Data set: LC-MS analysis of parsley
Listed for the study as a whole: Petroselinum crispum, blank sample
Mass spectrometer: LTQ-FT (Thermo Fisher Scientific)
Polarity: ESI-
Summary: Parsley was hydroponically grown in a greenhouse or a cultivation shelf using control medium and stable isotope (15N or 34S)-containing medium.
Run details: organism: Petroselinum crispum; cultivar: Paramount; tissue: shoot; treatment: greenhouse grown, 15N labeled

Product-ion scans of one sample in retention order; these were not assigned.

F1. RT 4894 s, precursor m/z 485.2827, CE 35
251.0485|4 280.1729|16 281.2205|24 282.2493|14 415.5011|6 423.4229|44 424.4655|7 429.2625|6 430.2777|30 431.3665|21 441.3588|11 457.3755|5 469.4841|12 470.3703|13 471.3805|100 472.4215|32 473.3807|12

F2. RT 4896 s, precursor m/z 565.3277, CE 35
505.2474|100

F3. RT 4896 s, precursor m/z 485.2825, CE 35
280.1299|35 281.2358|22 414.3861|5 421.4086|21 422.3867|36 423.4195|6 428.3274|13 429.2516|29 430.2801|26 456.3320|5 469.3014|36 470.3284|100 471.3283|40 472.2714|4

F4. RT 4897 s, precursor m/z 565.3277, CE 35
505.5285|40 506.3420|100

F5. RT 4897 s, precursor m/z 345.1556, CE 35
143.1668|8 160.8654|52 183.1454|100 214.9381|5 225.2221|8 245.1614|4 271.1405|4 281.0884|7 283.2500|9 285.3193|5 286.9796|5 300.9633|22 326.2701|19 327.2990|40 328.0730|5

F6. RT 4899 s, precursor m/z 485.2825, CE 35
280.1273|33 281.1759|23 414.3079|6 421.3365|12 422.4241|43 423.4037|5 428.3159|17 429.3293|31 430.2865|22 456.2272|5 469.3415|33 470.3223|100 471.3484|46 472.3963|5

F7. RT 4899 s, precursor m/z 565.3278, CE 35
505.2759|66 506.3233|100

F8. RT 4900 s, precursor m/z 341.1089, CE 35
112.9494|19 118.9383|17 130.8959|11 142.9142|16 160.9370|21 178.9936|80 183.0260|75 184.0705|48 185.0850|32 227.2115|7 276.3112|14 279.2566|22 280.3083|8 281.3082|10 295.2928|17 297.3054|36 323.3302|100 325.3456|35

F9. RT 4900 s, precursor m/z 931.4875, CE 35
318.9764|33 505.5389|95 530.9351|30 618.6979|26 638.9814|26 749.0775|81 755.4867|20 777.7200|26 797.0820|100 843.5983|28 871.4822|45 886.7990|32 892.1472|47 899.5428|39 911.1330|62 913.0022|70 913.8847|26 914.6126|45

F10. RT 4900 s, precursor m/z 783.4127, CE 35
237.1352|21 249.1348|50 366.9225|9 497.2523|8 507.5688|5 517.3207|14 518.3989|10 679.2853|6 689.3040|10 699.6631|7 705.4089|6 736.3972|6 737.2556|11 749.4484|100 751.1193|5 763.3209|6 764.7458|15 765.3869|36

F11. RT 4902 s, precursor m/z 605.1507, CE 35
269.0843|100 443.1639|6 455.2960|4 473.2257|31 545.1776|29 563.1818|60

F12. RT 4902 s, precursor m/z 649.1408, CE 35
565.1182|4 605.2141|100

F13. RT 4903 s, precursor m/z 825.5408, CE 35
765.7458|13 766.5074|100

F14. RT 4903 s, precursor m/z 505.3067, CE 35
279.2195|100

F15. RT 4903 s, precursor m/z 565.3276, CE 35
505.4213|12 506.4017|32 507.2834|100

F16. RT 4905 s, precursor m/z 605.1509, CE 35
269.0745|100 311.1323|5 443.1574|5 473.1489|28 545.2026|26 563.2112|61

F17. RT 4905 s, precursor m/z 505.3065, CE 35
279.2806|100

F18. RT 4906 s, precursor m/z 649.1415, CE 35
565.0153|7 589.2343|5 605.1318|100

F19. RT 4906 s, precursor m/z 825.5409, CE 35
765.8236|17 766.4532|100

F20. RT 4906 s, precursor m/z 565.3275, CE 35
505.4014|17 506.3828|68 507.2870|100

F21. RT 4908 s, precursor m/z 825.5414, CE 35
765.4044|100

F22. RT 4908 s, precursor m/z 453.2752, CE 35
255.2151|100

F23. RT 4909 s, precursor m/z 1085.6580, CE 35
565.4049|22 572.9930|22 641.5481|22 697.4249|27 719.0898|27 724.0798|38 766.3766|24 907.3033|46 1023.1051|22 1065.9969|83 1071.2361|100

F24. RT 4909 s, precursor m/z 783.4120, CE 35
237.0932|48 249.3124|21 253.1281|8 347.1712|4 499.1243|5 516.5253|4 517.3046|9 551.3232|10 559.3915|13 695.2325|7 698.8911|6 749.4064|100 763.0198|9 765.6023|14

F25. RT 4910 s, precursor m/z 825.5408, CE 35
765.3763|100

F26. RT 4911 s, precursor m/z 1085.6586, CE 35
385.3579|18 401.3119|86 427.2306|30 564.9608|72 707.8661|36 744.2185|100 756.0010|30 816.6155|25 856.1802|77 915.8882|48 961.0951|37 991.3933|53 1009.5653|81 1024.7882|44 1080.4241|30

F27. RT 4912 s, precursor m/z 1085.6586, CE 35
590.2565|39 744.1903|28 809.5098|28 833.7018|47 840.3915|38 909.4448|24 922.4156|63 948.3422|100 981.2876|52 1014.2434|37 1023.6406|79 1040.6449|32 1058.3469|54 1065.4202|34

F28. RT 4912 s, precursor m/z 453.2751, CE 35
255.2642|100 407.3457|5

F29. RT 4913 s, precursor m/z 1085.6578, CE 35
561.3456|17 565.5084|24 616.5714|23 756.5787|19 955.7626|15 1066.1677|100 1067.1050|37

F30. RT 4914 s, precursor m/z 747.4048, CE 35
281.1923|52 417.6531|18 504.4072|19 505.4741|21 509.3724|32 511.4343|26 553.2598|39 595.1559|18 603.7334|17 605.1827|100 648.4377|18 681.1617|20 687.4871|26 697.1520|19 703.5297|31 728.4044|17 730.0032|26 731.6965|37

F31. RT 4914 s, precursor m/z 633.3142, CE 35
341.1115|32 445.3311|44 473.3232|33 485.3754|74 517.4812|31 545.4053|33 549.2720|48 553.0251|25 557.3652|44 575.5107|26 586.9205|100 589.0930|46 593.2930|33 597.6746|41 605.3239|82 613.1728|39 614.5601|59 615.4822|72

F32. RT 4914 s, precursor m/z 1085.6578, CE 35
547.0294|57 567.4336|68 756.3982|100 891.5438|67 902.8350|62 951.5015|89 1041.7202|85

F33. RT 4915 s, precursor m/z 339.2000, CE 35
170.0155|6 183.0604|100 183.9774|13 197.0421|7 239.2171|5 275.3354|6 295.2674|6 321.3960|14

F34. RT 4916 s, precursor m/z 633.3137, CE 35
353.3290|11 356.9804|9 485.4673|12 503.2074|8 531.4791|16 552.6248|18 557.4228|15 559.0270|13 565.0039|49 565.6261|26 573.0565|100 573.6910|9 575.4055|16 580.1620|15 589.0529|11 597.1899|15 605.2333|15 615.3094|56

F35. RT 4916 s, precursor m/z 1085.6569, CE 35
340.9738|23 399.0233|33 733.6702|100 777.7060|44 793.6727|47 827.3191|42 1041.9282|66

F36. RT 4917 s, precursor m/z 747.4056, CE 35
281.1733|86 391.2232|17 491.3865|20 497.5700|20 508.4131|18 509.2992|91 511.5669|18 513.0268|17 515.3954|16 553.0123|100 601.5323|23 605.1836|93 667.2985|17 673.4013|25 682.0374|37 701.1483|49 719.4860|24 729.3974|33

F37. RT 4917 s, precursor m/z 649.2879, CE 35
505.4061|6 565.2228|17 605.2094|100

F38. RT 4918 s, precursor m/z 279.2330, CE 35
96.9933|4 131.0579|5 201.0528|7 234.9289|9 251.1681|11 259.1176|5 261.2883|100 263.0516|14

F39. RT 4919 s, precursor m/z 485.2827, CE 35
280.1749|46 281.2656|4 413.2813|7 421.3870|41 422.4431|9 427.4725|7 428.2856|24 429.2663|36 430.3725|5 455.2502|5 469.2763|100 470.3283|58 471.4433|8

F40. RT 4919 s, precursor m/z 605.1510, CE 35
269.0916|100 270.1019|96 444.1826|10 456.1272|5 473.2009|10 474.2202|64 546.1097|52 563.0812|12 564.2671|89

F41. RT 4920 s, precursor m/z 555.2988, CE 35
505.3546|100 536.9155|4

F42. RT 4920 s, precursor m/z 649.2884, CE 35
505.4577|5 565.0284|18 605.2153|100

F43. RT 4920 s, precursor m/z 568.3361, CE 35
505.7527|9 506.5967|17 507.4965|30 508.3878|100 550.3861|4

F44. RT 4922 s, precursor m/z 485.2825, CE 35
280.1420|45 281.2318|6 413.2668|5 421.3831|44 422.4272|10 427.4142|8 428.3112|19 429.2388|32 430.2871|7 455.3759|7 469.3024|100 470.3400|63 471.4220|9

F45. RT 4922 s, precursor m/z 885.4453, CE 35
310.0707|28 513.1967|39 521.2393|17 579.5030|25 651.6877|88 737.0898|55 752.8606|59 758.7165|80 781.5507|52 787.3699|62 795.5784|22 798.8818|30 821.1132|26 824.4279|42 825.3138|15 839.0008|46 841.3524|17 867.5615|100

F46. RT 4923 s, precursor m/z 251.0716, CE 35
101.0477|8 129.1295|7 162.8076|11 167.0082|22 180.1204|10 192.9704|24 205.1477|12 206.2141|9 207.2221|93 208.1241|75 209.1292|45 220.1190|9 221.1039|7 222.1569|42 223.0976|100 224.0175|8 232.8510|63 234.9321|12

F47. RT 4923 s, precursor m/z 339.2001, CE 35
170.0731|7 182.9589|100 184.0060|6 196.9147|8 275.2980|6 295.3212|12 321.2813|20

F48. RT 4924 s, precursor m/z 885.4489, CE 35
343.2423|19 380.2269|12 397.0898|16 528.4357|11 604.9108|15 607.4854|44 609.0571|11 651.1798|17 657.4287|17 708.9711|32 738.9000|15 741.6153|33 763.9738|22 810.5482|21 838.7816|25 839.4194|26 841.0253|33 867.3126|100

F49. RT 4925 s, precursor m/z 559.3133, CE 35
253.2026|7 277.2740|55 513.1070|100 515.2032|6

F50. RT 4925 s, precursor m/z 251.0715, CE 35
135.0408|5 179.0883|11 191.0918|9 195.0239|8 207.1721|100 208.0183|27 208.9591|16 221.0485|4 223.2015|31 233.1774|43

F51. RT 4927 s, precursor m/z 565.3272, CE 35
505.2697|100

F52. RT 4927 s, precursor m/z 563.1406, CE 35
269.0773|100 431.2635|20 443.1740|5

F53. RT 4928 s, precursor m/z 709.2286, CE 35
279.1819|100 447.3010|12 471.3025|58 515.0310|37 691.4008|20

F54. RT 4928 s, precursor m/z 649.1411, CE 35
382.0048|9 476.8624|5 493.4236|5 505.3061|6 506.5530|10 533.6794|5 562.7108|6 566.1276|18 575.6956|6 584.8754|6 586.6953|4 589.4588|6 605.5122|29 606.1895|100 613.1894|6 631.4935|47 632.4357|11 636.2912|9

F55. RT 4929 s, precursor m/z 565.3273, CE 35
505.2324|100

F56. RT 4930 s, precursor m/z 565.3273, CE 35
505.2729|100 506.3154|76

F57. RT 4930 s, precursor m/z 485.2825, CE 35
280.1505|46 281.2168|19 413.2525|5 414.2843|5 421.4148|30 422.3938|37 427.4294|7 428.3478|24 429.2701|39 430.4228|23 455.2969|5 456.2739|5 468.7309|7 469.3375|64 470.3151|100 471.3294|36

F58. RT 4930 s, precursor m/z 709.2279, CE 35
279.2538|100 447.2297|15 456.2092|5 471.2473|92 514.5892|16 515.2325|37 691.4175|12

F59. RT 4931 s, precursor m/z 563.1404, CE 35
269.1060|100 311.1439|6 431.2235|21 443.1345|6

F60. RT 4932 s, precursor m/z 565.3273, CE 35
505.2994|100 506.3229|38

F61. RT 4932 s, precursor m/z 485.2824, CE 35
280.1833|36 281.1668|21 414.2728|7 421.3900|21 422.3995|41 423.4511|5 428.3285|16 429.2977|37 430.2807|24 456.2787|4 469.2851|54 470.3498|100 471.3492|37 472.4394|5

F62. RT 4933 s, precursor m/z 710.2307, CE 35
279.2639|100 280.2807|11 447.2516|10 471.2476|43 472.3342|15 515.0046|38 516.0730|8 691.2270|4

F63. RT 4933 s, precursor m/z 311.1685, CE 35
182.9759|100 184.0937|8 198.0279|10 225.0482|4 239.1467|5 249.2745|8 267.1610|17 269.2509|4 293.2319|40

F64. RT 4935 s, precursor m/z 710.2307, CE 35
279.2198|100 280.2489|10 447.2188|11 471.1506|59 472.2654|16 515.0054|40 516.1767|12 691.4736|7

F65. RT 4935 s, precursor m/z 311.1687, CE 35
169.9198|6 182.9312|100 184.0610|11 197.1554|5 198.0936|8 239.2401|5 247.3076|7 267.1264|18 283.2730|5 293.1974|43

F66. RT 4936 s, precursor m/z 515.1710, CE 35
193.0017|58 277.0999|4 278.2391|20 279.2223|7 307.1409|7 335.1248|6 368.9018|4 438.6782|6 455.3102|6 456.3441|9 469.4052|9 471.2296|100 483.4029|16 497.2055|21 500.0964|5

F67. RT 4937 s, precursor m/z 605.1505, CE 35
269.0825|100 311.0688|5 443.2817|5 473.2085|28 545.1359|27 563.2193|62

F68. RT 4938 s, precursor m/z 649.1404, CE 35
605.1802|100

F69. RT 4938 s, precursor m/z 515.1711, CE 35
193.1354|49 283.2203|5 292.2689|5 307.1216|14 321.1964|5 455.3854|12 456.3164|21 461.7469|5 471.1628|100 479.3957|6 483.2075|10 496.4259|12 497.2682|14

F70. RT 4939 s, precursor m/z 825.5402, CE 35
765.6802|25 766.4751|100

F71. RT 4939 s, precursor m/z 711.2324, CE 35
279.3161|100 280.3409|82 281.1920|6 447.3807|11 448.3911|11 471.4776|17 472.3453|36 473.3372|30 515.0684|13 516.0770|36 517.1617|30 692.3757|5 693.4150|8

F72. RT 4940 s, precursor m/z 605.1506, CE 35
269.0810|100 311.1168|4 473.1497|30 545.1884|36 563.1671|63

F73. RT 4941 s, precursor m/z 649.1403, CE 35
605.2366|100

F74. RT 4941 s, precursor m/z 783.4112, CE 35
237.1179|45 472.9751|5 499.2374|5 507.0945|4 517.4401|14 695.3105|9 731.5518|6 739.2770|6 749.4157|100 765.5984|4
